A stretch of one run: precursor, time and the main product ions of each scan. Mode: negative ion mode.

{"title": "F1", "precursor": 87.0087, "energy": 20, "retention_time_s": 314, "peak_list": [[59.0141, 514], [87.0089, 9999]]}

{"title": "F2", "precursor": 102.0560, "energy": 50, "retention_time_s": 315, "peak_list": [[100.9259, 1219], [101.9250, 1482], [101.9342, 4433], [102.0562, 9999]]}

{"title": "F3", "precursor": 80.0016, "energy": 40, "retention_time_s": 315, "peak_list": [[53.1865, 281], [68.0242, 224], [80.0016, 9999]]}

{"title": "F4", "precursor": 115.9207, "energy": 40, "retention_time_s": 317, "peak_list": [[98.0252, 88], [99.9259, 2710], [115.9209, 9999]]}

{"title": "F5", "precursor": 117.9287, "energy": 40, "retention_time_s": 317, "peak_list": [[58.0239, 166], [64.0067, 182], [66.0100, 377], [74.0248, 650], [90.0099, 1399], [100.9261, 2553], [117.9289, 9999]]}

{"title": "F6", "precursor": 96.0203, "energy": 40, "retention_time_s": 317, "peak_list": [[51.8312, 712], [57.1196, 765], [76.1432, 878], [87.4264, 809], [90.6926, 772], [96.0204, 9999]]}

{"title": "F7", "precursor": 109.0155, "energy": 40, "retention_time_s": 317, "peak_list": [[66.0098, 592], [109.0157, 9999]]}

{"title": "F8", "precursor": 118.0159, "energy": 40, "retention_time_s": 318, "peak_list": [[66.0097, 596], [73.9586, 384], [74.0248, 1392], [90.0100, 4442], [100.9260, 5997], [118.0159, 9999]]}

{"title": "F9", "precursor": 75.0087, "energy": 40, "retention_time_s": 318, "peak_list": [[69.4242, 754], [75.0088, 9999]]}

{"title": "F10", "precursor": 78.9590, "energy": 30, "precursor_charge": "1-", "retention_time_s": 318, "peak_list": [[50.4076, 179], [51.2951, 145], [60.9537, 161], [74.6275, 160], [78.9591, 9999]]}

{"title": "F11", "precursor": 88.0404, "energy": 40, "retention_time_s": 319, "peak_list": [[59.0139, 177], [88.0405, 9999]]}

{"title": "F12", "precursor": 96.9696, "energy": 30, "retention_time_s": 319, "peak_list": [[78.9592, 9999], [79.8866, 962], [96.9698, 6435]]}

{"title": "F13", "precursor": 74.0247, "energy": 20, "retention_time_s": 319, "peak_list": [[50.8946, 242], [69.7657, 190], [74.0248, 9999]]}

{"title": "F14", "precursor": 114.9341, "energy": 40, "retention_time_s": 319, "peak_list": [[64.8965, 310], [71.0139, 9999], [72.0174, 1125], [97.9313, 1640], [106.1362, 246], [112.0439, 233], [114.9341, 6342]]}

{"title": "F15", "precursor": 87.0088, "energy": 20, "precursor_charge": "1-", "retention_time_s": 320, "peak_list": [[59.0139, 608], [87.0089, 9999]]}

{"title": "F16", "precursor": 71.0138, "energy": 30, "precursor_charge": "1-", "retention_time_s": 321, "peak_list": [[66.0824, 674], [71.0138, 9999]]}

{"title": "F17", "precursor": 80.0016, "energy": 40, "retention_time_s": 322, "peak_list": [[80.0016, 9999]]}

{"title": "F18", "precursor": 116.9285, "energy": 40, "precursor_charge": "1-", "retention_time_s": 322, "peak_list": [[74.0248, 2505], [90.0097, 1418], [100.9259, 9999]]}

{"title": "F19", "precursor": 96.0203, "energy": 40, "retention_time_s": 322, "peak_list": [[77.2568, 234], [78.3221, 258], [78.9589, 263], [79.5711, 248], [96.0204, 9999]]}

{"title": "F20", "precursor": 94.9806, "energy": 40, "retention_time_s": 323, "peak_list": [[76.9702, 9999], [94.9807, 9979]]}

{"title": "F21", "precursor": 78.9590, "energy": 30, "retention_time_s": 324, "peak_list": [[78.9191, 961], [78.9591, 9999], [79.0177, 162]]}

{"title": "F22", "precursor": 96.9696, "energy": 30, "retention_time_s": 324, "peak_list": [[78.9591, 9999], [96.9699, 6342]]}

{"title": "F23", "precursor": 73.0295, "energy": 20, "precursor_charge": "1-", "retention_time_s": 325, "peak_list": [[50.7621, 9999]]}

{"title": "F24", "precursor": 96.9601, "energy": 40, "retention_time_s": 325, "peak_list": [[78.9591, 9999], [79.9575, 192], [96.9602, 5937]]}

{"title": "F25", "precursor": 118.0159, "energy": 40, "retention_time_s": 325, "peak_list": [[66.0099, 185], [73.0296, 3662], [74.0329, 9999], [90.0099, 750], [100.0123, 1422], [100.9264, 240], [118.0156, 1001]]}

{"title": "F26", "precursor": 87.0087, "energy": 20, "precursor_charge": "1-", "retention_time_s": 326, "peak_list": [[79.3037, 506], [87.0088, 9999]]}

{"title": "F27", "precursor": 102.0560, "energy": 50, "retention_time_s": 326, "peak_list": [[67.7187, 4172], [102.0562, 9999]]}

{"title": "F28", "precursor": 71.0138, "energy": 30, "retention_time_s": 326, "peak_list": [[67.8511, 1256], [71.0139, 9999]]}

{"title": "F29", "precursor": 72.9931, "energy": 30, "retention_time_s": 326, "peak_list": [[67.8892, 9999]]}

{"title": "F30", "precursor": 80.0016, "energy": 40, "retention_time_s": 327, "peak_list": [[59.9833, 211], [80.0016, 9999]]}

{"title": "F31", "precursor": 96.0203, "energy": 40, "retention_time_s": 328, "peak_list": [[71.6294, 240], [73.8603, 237], [77.1612, 273], [77.9694, 291], [78.9591, 8056], [96.0203, 9999]]}

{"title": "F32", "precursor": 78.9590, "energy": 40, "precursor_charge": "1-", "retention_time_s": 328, "peak_list": [[59.7702, 8207], [64.1098, 9999]]}

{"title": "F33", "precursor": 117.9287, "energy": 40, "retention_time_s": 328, "peak_list": [[66.0098, 345], [74.0247, 722], [74.0330, 543], [90.0097, 1280], [100.9261, 2160], [117.9287, 9999]]}

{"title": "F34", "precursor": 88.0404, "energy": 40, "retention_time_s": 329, "peak_list": [[88.0127, 244], [88.0405, 9999]]}

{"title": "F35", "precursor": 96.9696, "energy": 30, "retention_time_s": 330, "peak_list": [[78.9591, 9999], [96.9696, 6440]]}

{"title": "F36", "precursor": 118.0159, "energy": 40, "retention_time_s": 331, "peak_list": [[55.0721, 500], [66.0098, 773], [74.0247, 1058], [90.0098, 3571], [100.9259, 6229], [118.0159, 9999]]}

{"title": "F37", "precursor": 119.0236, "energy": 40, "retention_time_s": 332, "peak_list": [[60.0535, 543], [60.9751, 633], [65.0148, 511], [66.0099, 5742], [76.9701, 9999], [92.0131, 1336], [93.0211, 1523], [94.9809, 1999], [101.0067, 1203], [101.9242, 1673]]}

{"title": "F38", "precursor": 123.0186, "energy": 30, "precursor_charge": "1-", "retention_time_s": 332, "peak_list": [[79.9573, 9999]]}

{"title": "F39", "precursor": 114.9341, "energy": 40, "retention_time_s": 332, "peak_list": [[71.0139, 6669], [97.9315, 2029], [99.9263, 444], [114.9343, 9999]]}

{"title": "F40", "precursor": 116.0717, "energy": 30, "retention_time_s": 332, "peak_list": [[99.9258, 3357], [116.0717, 9999]]}

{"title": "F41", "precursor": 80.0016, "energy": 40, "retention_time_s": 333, "peak_list": [[55.1769, 243], [70.5838, 235], [80.0017, 9999]]}

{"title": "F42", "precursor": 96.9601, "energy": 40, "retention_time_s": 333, "peak_list": [[78.9591, 5859], [79.9575, 359], [96.9603, 9999]]}

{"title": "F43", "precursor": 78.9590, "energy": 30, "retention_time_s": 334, "peak_list": [[78.9190, 269], [78.9591, 9999], [79.0175, 81]]}

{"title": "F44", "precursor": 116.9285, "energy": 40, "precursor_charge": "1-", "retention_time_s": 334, "peak_list": [[66.0101, 2761], [74.0249, 2176], [90.0097, 9999], [100.9260, 6923]]}

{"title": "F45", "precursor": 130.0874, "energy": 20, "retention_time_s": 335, "peak_list": [[130.0300, 292], [130.0406, 274], [130.0515, 355], [130.0874, 9999]]}

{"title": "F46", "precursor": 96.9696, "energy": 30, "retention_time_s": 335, "peak_list": [[78.9590, 9999], [96.9695, 6049]]}

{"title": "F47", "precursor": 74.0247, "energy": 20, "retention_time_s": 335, "peak_list": [[60.4097, 264], [60.8884, 254], [74.0248, 9999]]}

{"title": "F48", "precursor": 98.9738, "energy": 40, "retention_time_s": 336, "peak_list": [[71.0138, 300], [78.9590, 3603], [80.9633, 9999], [98.9737, 5473]]}

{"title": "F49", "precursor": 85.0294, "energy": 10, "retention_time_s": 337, "peak_list": [[57.9935, 4534], [85.0298, 9999]]}

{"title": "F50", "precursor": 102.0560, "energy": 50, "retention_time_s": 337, "peak_list": [[71.7969, 6772], [102.0566, 9999]]}

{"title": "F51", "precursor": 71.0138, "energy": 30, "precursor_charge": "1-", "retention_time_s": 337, "peak_list": [[57.9425, 522], [71.0139, 9999]]}

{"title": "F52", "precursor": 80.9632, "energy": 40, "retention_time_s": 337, "peak_list": [[54.1133, 236], [65.1997, 270], [80.9633, 9999]]}

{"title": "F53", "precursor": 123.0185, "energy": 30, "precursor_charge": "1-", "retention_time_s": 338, "peak_list": [[56.4422, 2169], [79.1121, 2295], [79.9575, 9999], [99.8642, 2068]]}

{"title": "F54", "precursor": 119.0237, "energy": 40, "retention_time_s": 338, "peak_list": [[65.0147, 1004], [66.0099, 9999], [76.9702, 9471], [92.0130, 2495], [93.0209, 3075], [94.9810, 2050], [100.9881, 1682], [117.0017, 1004]]}

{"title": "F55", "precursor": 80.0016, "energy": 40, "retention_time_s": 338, "peak_list": [[78.9593, 342], [79.9572, 871], [79.9631, 593], [80.0016, 9999]]}

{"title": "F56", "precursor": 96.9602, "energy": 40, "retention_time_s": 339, "peak_list": [[78.9592, 9999], [96.9604, 1289]]}

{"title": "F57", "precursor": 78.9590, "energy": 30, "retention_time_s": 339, "peak_list": [[78.9591, 9999]]}

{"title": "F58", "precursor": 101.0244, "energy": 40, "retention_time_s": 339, "peak_list": [[73.0294, 9999], [101.0244, 7563]]}

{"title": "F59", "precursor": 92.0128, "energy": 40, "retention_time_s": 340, "peak_list": [[65.0148, 9999], [66.0099, 9418], [88.9562, 3561]]}

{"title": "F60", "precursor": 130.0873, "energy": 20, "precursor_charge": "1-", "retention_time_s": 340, "peak_list": [[130.0285, 583], [130.0405, 279], [130.0511, 465], [130.0874, 9999]]}

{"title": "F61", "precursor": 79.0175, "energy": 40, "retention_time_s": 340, "peak_list": [[78.9591, 9999]]}

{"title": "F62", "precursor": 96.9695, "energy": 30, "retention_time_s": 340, "peak_list": [[78.9591, 9999], [96.9697, 6557]]}

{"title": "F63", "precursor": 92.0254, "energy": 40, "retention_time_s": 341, "peak_list": [[59.9096, 1224], [65.0147, 3469], [66.0099, 6396], [92.0257, 9999]]}

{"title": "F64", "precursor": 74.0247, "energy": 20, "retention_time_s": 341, "peak_list": [[59.1724, 225], [74.0249, 9999]]}

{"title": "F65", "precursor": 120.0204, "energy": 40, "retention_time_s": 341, "peak_list": [[66.0099, 1363], [78.9592, 1644], [93.0208, 9999]]}

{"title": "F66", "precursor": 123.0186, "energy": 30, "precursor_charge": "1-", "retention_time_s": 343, "peak_list": [[54.3377, 2534], [59.3025, 2873], [67.1894, 2435], [79.9577, 9999], [114.9542, 2563]]}

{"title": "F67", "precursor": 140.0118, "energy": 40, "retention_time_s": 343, "peak_list": [[78.9592, 9999], [140.0121, 708]]}

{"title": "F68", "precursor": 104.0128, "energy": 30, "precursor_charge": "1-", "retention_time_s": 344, "peak_list": [[59.0139, 2849], [60.9281, 2330], [75.0091, 9999], [100.9608, 2312]]}

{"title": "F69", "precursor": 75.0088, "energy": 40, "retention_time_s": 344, "peak_list": [[75.0087, 9999]]}

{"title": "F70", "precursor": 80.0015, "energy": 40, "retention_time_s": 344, "peak_list": [[78.9587, 334], [79.9575, 496], [79.9633, 475], [80.0017, 9999]]}

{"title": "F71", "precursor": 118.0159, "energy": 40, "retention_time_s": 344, "peak_list": [[66.0102, 729], [74.0251, 1385], [90.0099, 3479], [100.9261, 906], [118.0161, 9999]]}

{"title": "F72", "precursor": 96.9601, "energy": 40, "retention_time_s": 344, "peak_list": [[78.9591, 9999], [96.9604, 637]]}

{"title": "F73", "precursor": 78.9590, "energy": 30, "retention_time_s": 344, "peak_list": [[78.9591, 9999]]}

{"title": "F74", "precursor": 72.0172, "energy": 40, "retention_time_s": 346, "peak_list": [[59.9275, 1293], [72.0172, 9999]]}

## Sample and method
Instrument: Thermo Orbitrap Exploris 120
Run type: pooled QC
This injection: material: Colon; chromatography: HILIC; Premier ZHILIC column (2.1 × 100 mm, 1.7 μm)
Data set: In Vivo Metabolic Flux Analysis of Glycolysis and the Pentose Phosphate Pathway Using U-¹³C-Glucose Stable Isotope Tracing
